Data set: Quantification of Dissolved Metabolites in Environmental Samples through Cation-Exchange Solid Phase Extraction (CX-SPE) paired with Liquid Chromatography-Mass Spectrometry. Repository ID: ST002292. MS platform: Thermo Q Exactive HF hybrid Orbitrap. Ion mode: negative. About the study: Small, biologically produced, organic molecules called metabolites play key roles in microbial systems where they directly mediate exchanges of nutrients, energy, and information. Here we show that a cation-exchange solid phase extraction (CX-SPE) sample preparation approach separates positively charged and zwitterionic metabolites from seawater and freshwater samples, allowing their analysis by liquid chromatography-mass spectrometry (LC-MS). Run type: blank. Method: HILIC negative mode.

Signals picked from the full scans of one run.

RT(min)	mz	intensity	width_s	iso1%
6.58	227.105	4.2e4	21	-
6.58	205.073	4.2e4	14	-
6.58	126.030	4.2e4	19	-
6.58	96.019	3.7e4	10	-
6.58	93.045	3.7e4	29	-
6.61	119.034	1.1e5	24	-
6.61	84.044	4.9e4	17	-
6.61	158.035	4.6e4	7	-
6.61	386.183	4.3e4	63	-
6.63	95.024	2.3e5	15	-
6.63	189.078	1.8e5	31	-
6.63	225.089	8.7e4	16	-
6.63	191.057	5.3e4	25	-
6.63	193.073	4.8e4	37	-
6.63	237.089	4.6e4	22	-
6.63	112.051	4.2e4	7	-
6.63	255.100	3.7e4	17	-
6.64	122.035	2.6e5	10	9
6.64	108.019	2.0e5	9	-
6.64	172.062	1.7e5	22	-
6.64	69.008	1.5e5	4	-
6.64	67.029	1.4e5	31	-
6.64	104.024	1.1e5	8	-
6.64	79.029	9.9e4	10	-
6.64	76.987	8.1e4	10	-
6.64	94.040	7.9e4	12	-
6.64	157.011	5.2e4	62	-
6.64	150.030	4.9e4	41	-
6.64	503.208	4.3e4	16	-
6.64	97.003	3.6e4	15	-
6.64	328.156	3.5e4	36	-
6.66	94.004	4.9e4	15	-
6.66	111.008	3.5e4	116	-
6.66	135.019	3.5e4	17	-
6.66	136.936	3.4e4	8	-
6.67	167.053	1.3e5	29	-
6.67	421.170	4.3e4	85	-
6.67	243.088	3.9e4	12	-
6.67	168.030	3.8e4	37	-
6.69	176.057	4.0e4	31	-
6.69	121.059	3.7e4	10	-
6.72	254.104	3.7e4	7	-
6.74	61.001	2.0e5	12	-
6.74	195.082	4.7e4	11	-
6.77	94.962	5.5e4	53	-
6.77	61.003	5.0e4	9	-
6.77	170.082	4.7e4	108	-
6.77	61.005	4.6e4	12	-
6.77	269.249	4.6e4	36	-
6.77	94.997	3.6e4	9	-
6.79	141.001	1.3e5	18	-
6.79	211.912	7.5e4	30	-
6.79	94.931	4.8e4	22	-
6.79	127.076	3.6e4	41	-
6.80	151.039	3.8e4	8	-
6.82	128.034	1.6e5	27	-
6.82	123.067	1.1e5	8	-
6.82	109.051	4.6e4	10	-
6.82	204.089	4.4e4	9	-
6.82	285.271	3.6e4	12	-
6.83	110.035	2.5e5	7	-
6.83	107.037	7.2e4	12	-
6.83	137.046	5.3e4	8	-
6.83	229.084	3.6e4	10	-
6.85	125.899	7.8e4	11	-
6.85	165.041	5.1e4	39	-
6.85	61.011	3.7e4	18	-
6.85	124.990	3.6e4	11	-
6.88	200.057	3.6e4	7	-
6.89	61.017	2.7e5	15	-
6.89	93.008	1.3e5	8	-
6.89	89.013	1.2e5	4	-
6.89	161.045	1.1e5	29	-
6.89	212.236	5.0e4	16	-
6.89	215.093	5.0e4	5	-
6.89	176.082	4.5e4	9	-
6.89	150.030	3.9e4	7	-
6.91	61.027	7.6e4	28	-
6.93	310.130	4.0e4	21	-
6.94	194.906	1.1e5	68	-
6.94	212.132	7.1e4	145	-
6.96	214.081	2.2e5	10	-
6.97	94.963	3.6e4	9	-
6.99	61.036	7.6e4	31	-
6.99	221.155	4.5e4	60	-
6.99	419.187	4.1e4	51	-
6.99	287.912	3.7e4	21	-
6.99	421.170	3.5e4	9	-
6.99	61.010	3.5e4	6	-
7.00	265.157	3.9e4	34	-
7.02	471.944	7.4e4	13	-
7.04	156.056	7.0e4	18	-
7.04	191.094	5.9e4	9	-
7.04	151.062	5.0e4	6	-
7.04	193.073	4.3e4	8	-
7.04	115.029	3.9e4	17	-
7.04	230.105	3.8e4	6	-
7.04	227.105	3.8e4	6	-
7.05	66.009	2.4e5	5	-
7.05	122.035	1.9e5	5	-
7.05	90.009	1.7e5	5	-
7.05	93.008	1.5e5	6	-
7.05	144.056	1.4e5	12	-
7.05	69.008	1.2e5	13	-
7.05	76.987	1.0e5	5	-
7.05	89.013	8.8e4	5	-
7.05	79.029	7.5e4	8	-
7.05	123.067	7.0e4	7	-
7.05	164.046	5.9e4	17	-
7.05	158.047	4.5e4	6	-
7.05	94.004	4.5e4	13	-
7.05	148.062	4.0e4	19	-
7.05	109.051	3.5e4	16	-
7.07	109.941	3.7e4	9	-
7.11	208.042	4.0e4	45	-
7.13	117.045	3.9e4	8	-
7.15	117.055	3.7e4	20	-
7.15	178.062	3.6e4	9	-
7.16	116.959	4.2e4	33	-
7.18	250.948	4.4e4	13	-
7.21	268.902	3.6e4	18	-
7.26	131.083	1.5e5	15	-
7.26	228.205	4.1e4	16	-
7.27	128.034	2.4e5	12	-
7.27	94.997	4.0e4	15	-
7.27	146.054	3.8e4	18	-
7.29	79.956	2.1e5	59	-
7.29	167.053	1.3e5	19	-
7.29	116.024	1.0e5	7	-
7.29	137.046	3.8e4	10	-
7.29	200.057	3.5e4	17	-
7.30	257.240	5.1e4	104	-
7.32	61.115	1.6e5	12	-
7.32	234.922	3.9e4	4	-
7.32	379.138	3.6e4	26	-
7.32	285.271	3.5e4	12	-
7.37	328.926	3.4e4	8	-
7.38	119.024	2.8e5	4	-
7.38	112.040	2.8e5	5	-
7.38	228.089	2.8e5	6	-
7.38	210.078	2.8e5	4	-
7.38	67.029	2.8e5	4	-
7.38	94.040	2.7e5	8	-
7.38	174.067	2.7e5	10	-
7.38	250.037	2.7e5	94	-
7.38	158.047	2.7e5	6	-
7.38	135.056	2.7e5	4	-
7.38	162.078	2.6e5	4	-
7.38	98.024	2.6e5	8	-
7.38	183.067	2.5e5	4	-
7.38	165.078	2.4e5	4	-
7.38	174.078	2.4e5	4	-
7.38	203.093	2.4e5	6	-
7.38	151.062	2.4e5	5	-
7.38	111.019	2.3e5	6	-
7.38	113.035	2.3e5	4	-
7.38	204.089	2.3e5	7	-
7.38	146.035	2.2e5	5	-
7.38	176.082	2.2e5	7	-
7.38	239.106	2.1e5	4	-
7.38	230.105	2.1e5	7	-
7.38	199.074	2.1e5	8	-
7.38	164.082	2.0e5	4	-
7.38	125.035	2.0e5	6	-
7.38	188.094	2.0e5	5	-
7.38	227.105	2.0e5	8	-
7.38	193.073	2.0e5	8	-
7.38	89.013	1.9e5	4	-
7.38	200.057	1.9e5	7	-
7.38	142.040	1.8e5	4	-
7.38	255.100	1.8e5	8	-
7.38	110.071	1.8e5	4	-
7.38	100.039	1.8e5	10	-
7.38	211.074	1.8e5	8	-
7.38	127.050	1.8e5	4	-
7.38	140.046	1.8e5	4	-
7.38	137.035	1.7e5	14	-
7.38	201.089	1.7e5	8	-
7.38	158.072	1.7e5	5	-
7.38	223.073	1.7e5	8	-
7.38	156.056	1.7e5	5	-
7.38	152.046	1.7e5	4	-
7.38	164.046	1.6e5	3	-
7.38	143.035	1.6e5	4	-
7.38	191.057	1.6e5	5	-
7.38	218.105	1.6e5	7	-
7.38	69.008	1.6e5	7	-
7.38	150.030	1.6e5	6	-
7.38	94.029	1.6e5	6	-
7.38	139.051	1.4e5	5	-
7.38	96.008	1.4e5	6	-
7.38	188.057	1.3e5	5	-
7.38	138.030	1.3e5	6	-
7.38	117.019	1.3e5	4	-
7.38	155.036	1.3e5	6	-
7.38	199.062	1.3e5	8	-
7.38	240.089	1.3e5	5	-
7.38	99.055	1.3e5	4	-
7.38	215.094	1.2e5	5	-
7.38	119.060	1.2e5	5	-
